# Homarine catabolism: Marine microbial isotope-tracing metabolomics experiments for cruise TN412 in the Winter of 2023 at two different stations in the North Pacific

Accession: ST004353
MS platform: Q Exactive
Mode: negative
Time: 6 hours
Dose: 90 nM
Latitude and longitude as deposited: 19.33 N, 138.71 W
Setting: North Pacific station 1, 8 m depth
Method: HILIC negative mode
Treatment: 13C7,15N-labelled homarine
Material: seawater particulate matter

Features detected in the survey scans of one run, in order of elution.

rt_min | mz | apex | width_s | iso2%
0.08 | 165.041 | 2.3e5 | 6 | -
0.08 | 73.016 | 2.1e5 | 6 | -
0.08 | 112.998 | 1.7e5 | 4 | -
0.08 | 99.008 | 1.4e5 | 5 | -
0.10 | 103.003 | 2.4e5 | 3 | -
0.10 | 112.985 | 1.6e5 | 8 | -
0.12 | 109.076 | 6.6e4 | 6 | -
0.13 | 425.104 | 9.7e4 | 6 | -
0.15 | 114.935 | 8.3e4 | 35 | -
0.15 | 273.077 | 5.6e4 | 10 | -
0.16 | 72.969 | 5.3e4 | 61 | -
0.20 | 61.028 | 5.9e4 | 5 | -
0.20 | 128.034 | 3.3e4 | 16 | -
0.20 | 325.184 | 3.1e4 | 4 | -
0.21 | 61.004 | 4.9e4 | 13 | -
0.21 | 61.978 | 4.6e4 | 9 | -
0.23 | 162.939 | 5.2e4 | 38 | -
0.24 | 107.043 | 1.1e5 | 6 | -
0.26 | 157.051 | 6.9e4 | 10 | -
0.28 | 74.990 | 3.5e4 | 15 | -
0.30 | 61.115 | 1.6e5 | 14 | -
0.30 | 61.017 | 8.3e4 | 9 | -
0.31 | 100.985 | 1.3e5 | 48 | -
0.31 | 160.949 | 7.7e4 | 47 | -
0.31 | 157.011 | 3.8e4 | 11 | -
0.33 | 116.933 | 3.5e4 | 11 | -
0.33 | 111.936 | 2.6e4 | 8 | -
0.34 | 92.024 | 2.0e5 | 6 | -
0.34 | 124.051 | 6.9e4 | 13 | -
0.34 | 97.040 | 5.3e4 | 13 | -
0.34 | 108.056 | 3.8e4 | 8 | -
0.34 | 93.008 | 3.3e4 | 8 | -
0.34 | 113.023 | 2.7e4 | 10 | -
0.39 | 138.030 | 3.5e4 | 12 | -
0.39 | 93.017 | 3.4e4 | 15 | -
0.39 | 112.998 | 3.4e4 | 15 | -
0.41 | 238.128 | 3.4e4 | 13 | -
0.41 | 96.976 | 2.9e4 | 13 | -
0.42 | 61.027 | 6.6e4 | 17 | -
0.42 | 118.926 | 4.2e4 | 52 | -
0.44 | 116.959 | 1.8e5 | 59 | -
0.44 | 120.056 | 1.7e5 | 5 | -
0.44 | 131.035 | 1.2e5 | 7 | -
0.44 | 130.040 | 1.1e5 | 9 | -
0.46 | 132.056 | 2.4e5 | 6 | -
0.46 | 145.051 | 1.4e5 | 11 | -
0.46 | 105.045 | 1.3e5 | 4 | -
0.46 | 136.051 | 1.1e5 | 11 | -
0.46 | 159.067 | 7.3e4 | 10 | -
0.46 | 147.067 | 6.9e4 | 15 | -
0.46 | 177.078 | 4.7e4 | 12 | -
0.46 | 162.067 | 4.0e4 | 12 | -
0.47 | 165.040 | 3.0e4 | 11 | -
0.49 | 473.283 | 5.4e4 | 74 | -
0.49 | 103.003 | 3.6e4 | 17 | -
0.50 | 139.975 | 8.8e4 | 47 | -
0.52 | 117.091 | 1.9e5 | 220 | -
0.52 | 87.008 | 6.9e4 | 20 | -
0.53 | 122.967 | 6.2e4 | 47 | -
0.53 | 184.007 | 4.6e4 | 49 | -
0.53 | 175.062 | 4.0e4 | 9 | -
0.53 | 244.906 | 3.7e4 | 14 | -
0.55 | 311.169 | 4.1e4 | 19 | -
0.56 | 101.982 | 1.4e5 | 11 | -
0.56 | 143.070 | 3.2e4 | 7 | -
0.58 | 95.985 | 9.2e4 | 43 | -
0.58 | 337.331 | 2.6e4 | 6 | -
0.62 | 131.035 | 8.7e4 | 9 | -
0.62 | 171.067 | 7.3e4 | 17 | -
0.62 | 206.046 | 4.8e4 | 12 | -
0.62 | 124.051 | 4.4e4 | 6 | -
0.62 | 149.046 | 2.6e4 | 7 | -
0.66 | 204.913 | 9.9e4 | 40 | -
0.66 | 220.887 | 6.0e4 | 38 | -
0.69 | 61.998 | 9.7e4 | 9 | -
0.69 | 123.896 | 2.4e4 | 6 | -
0.71 | 61.027 | 8.2e4 | 15 | -
0.73 | 121.040 | 4.3e4 | 12 | -
0.74 | 117.018 | 3.7e4 | 30 | -
0.76 | 129.055 | 3.7e4 | 11 | -
0.77 | 111.055 | 1.4e5 | 15 | -
0.77 | 82.029 | 1.3e5 | 9 | -
0.77 | 61.998 | 1.0e5 | 4 | -
0.77 | 159.067 | 7.1e4 | 10 | -
0.77 | 108.056 | 4.5e4 | 7 | -
0.77 | 123.942 | 2.2e4 | 8 | -
0.79 | 61.017 | 1.2e5 | 11 | -
0.79 | 114.019 | 4.5e4 | 21 | -
0.80 | 124.051 | 7.0e4 | 8 | -
0.80 | 61.004 | 5.7e4 | 13 | -
0.80 | 138.030 | 3.3e4 | 11 | -
0.82 | 62.984 | 4.0e4 | 21 | -
0.83 | 101.982 | 2.1e5 | 9 | -
0.85 | 120.056 | 1.6e5 | 10 | -
0.85 | 105.045 | 1.4e5 | 10 | -
0.85 | 150.066 | 1.2e5 | 10 | -
0.85 | 147.067 | 1.1e5 | 12 | -
0.85 | 148.051 | 1.0e5 | 10 | -
0.85 | 141.000 | 9.5e4 | 22 | -
0.85 | 162.067 | 6.6e4 | 11 | -
0.87 | 61.115 | 1.4e5 | 7 | -
0.87 | 162.939 | 3.6e4 | 6 | -
0.87 | 123.944 | 2.7e4 | 6 | -
0.92 | 117.928 | 1.2e5 | 35 | -
0.92 | 311.169 | 3.8e4 | 8 | -
0.92 | 112.985 | 3.3e4 | 9 | -
0.93 | 61.027 | 6.3e4 | 14 | -
0.95 | 61.998 | 8.5e4 | 10 | -
0.95 | 95.979 | 3.9e4 | 55 | -
0.96 | 108.056 | 3.3e4 | 6 | -
0.96 | 78.918 | 3.1e4 | 5 | -
0.96 | 121.040 | 2.7e4 | 10 | -
0.98 | 93.017 | 2.6e4 | 8 | -
1.01 | 101.982 | 2.2e5 | 10 | -
1.01 | 137.035 | 3.2e4 | 6 | -
1.03 | 81.045 | 1.5e5 | 4 | -
1.03 | 136.051 | 9.3e4 | 11 | -
1.03 | 124.051 | 7.7e4 | 11 | -
1.03 | 157.051 | 7.2e4 | 7 | -
1.03 | 122.035 | 6.7e4 | 6 | -
1.03 | 171.067 | 6.0e4 | 10 | -
1.03 | 186.078 | 6.0e4 | 10 | -
1.03 | 144.056 | 3.5e4 | 8 | -
1.03 | 222.969 | 3.0e4 | 10 | -
1.04 | 79.956 | 4.1e4 | 9 | -
1.04 | 300.980 | 4.0e4 | 11 | -
1.06 | 87.019 | 3.2e4 | 9 | -
1.07 | 109.941 | 4.0e4 | 36 | -
1.09 | 78.918 | 2.7e4 | 10 | -
1.09 | 101.023 | 2.7e4 | 17 | -
1.11 | 61.115 | 1.5e5 | 15 | -
1.14 | 339.904 | 4.3e4 | 38 | -
1.15 | 74.024 | 4.5e4 | 29 | -
1.15 | 94.029 | 3.1e4 | 9 | -
1.15 | 100.003 | 3.0e4 | 14 | -
1.17 | 130.998 | 4.2e4 | 45 | -
1.18 | 97.040 | 4.9e4 | 9 | -
1.18 | 90.970 | 3.1e4 | 19 | -
1.20 | 61.027 | 6.0e4 | 4 | -
1.20 | 239.060 | 3.8e4 | 4 | -
1.21 | 61.115 | 1.4e5 | 15 | -
1.21 | 131.035 | 6.7e4 | 8 | -
1.23 | 92.024 | 2.5e5 | 5 | -
1.23 | 145.051 | 2.1e5 | 5 | -
1.23 | 120.056 | 1.7e5 | 7 | -
1.23 | 105.045 | 1.4e5 | 10 | -
1.23 | 121.051 | 1.3e5 | 7 | -
1.23 | 110.035 | 1.3e5 | 6 | -
1.23 | 134.035 | 1.2e5 | 5 | -
1.23 | 150.066 | 1.1e5 | 8 | -
1.23 | 163.062 | 1.1e5 | 5 | -
1.23 | 107.024 | 1.0e5 | 9 | -
1.23 | 147.067 | 1.0e5 | 9 | -
1.23 | 130.040 | 1.0e5 | 8 | -
1.23 | 133.051 | 9.9e4 | 26 | -
1.23 | 171.067 | 9.2e4 | 9 | -
1.23 | 157.051 | 8.7e4 | 9 | -
1.23 | 186.078 | 8.5e4 | 8 | -
1.23 | 159.067 | 7.3e4 | 9 | -
1.23 | 96.056 | 7.2e4 | 10 | -
1.23 | 122.035 | 7.1e4 | 11 | -
1.23 | 173.083 | 5.8e4 | 9 | -
1.23 | 108.056 | 4.8e4 | 12 | -
1.23 | 149.046 | 3.5e4 | 9 | -
1.24 | 325.185 | 4.5e4 | 19 | -
1.24 | 339.200 | 3.6e4 | 8 | -
1.26 | 61.004 | 4.1e4 | 11 | -
1.26 | 144.056 | 3.7e4 | 6 | -
1.28 | 165.040 | 5.9e4 | 10 | -
1.28 | 114.019 | 3.7e4 | 16 | -
1.28 | 429.073 | 3.5e4 | 9 | -
1.29 | 132.056 | 1.5e5 | 5 | -
1.31 | 184.007 | 2.9e4 | 5 | -
1.32 | 101.982 | 2.1e5 | 8 | -
1.36 | 65.997 | 4.7e4 | 9 | -
1.36 | 417.023 | 3.0e4 | 6 | -
1.37 | 351.045 | 2.1e5 | 9 | -
1.37 | 365.061 | 6.0e4 | 7 | -
1.39 | 311.169 | 6.4e4 | 30 | -
1.40 | 301.048 | 1.5e5 | 7 | -
1.40 | 315.064 | 8.3e4 | 9 | -
1.42 | 287.033 | 8.3e4 | 7 | -
1.42 | 61.004 | 6.6e4 | 28 | -
1.42 | 115.039 | 3.9e4 | 42 | -
1.42 | 445.211 | 3.8e4 | 7 | -
1.42 | 101.023 | 3.2e4 | 7 | -
1.44 | 117.928 | 1.2e5 | 62 | -
1.45 | 387.170 | 7.7e4 | 9 | -
1.47 | 61.115 | 1.6e5 | 9 | -
1.47 | 95.975 | 3.4e4 | 18 | -
1.48 | 237.036 | 1.1e5 | 6 | -
1.48 | 309.171 | 9.4e4 | 13 | -
1.48 | 61.027 | 7.8e4 | 29 | -
1.48 | 212.017 | 6.8e4 | 198 | -
1.48 | 221.155 | 4.6e4 | 33 | -
1.48 | 353.010 | 4.1e4 | 8 | -
1.50 | 214.080 | 2.1e5 | 143 | -
1.50 | 141.000 | 1.5e5 | 34 | -
1.51 | 199.170 | 1.7e5 | 13 | -
1.51 | 206.046 | 4.0e4 | 15 | -
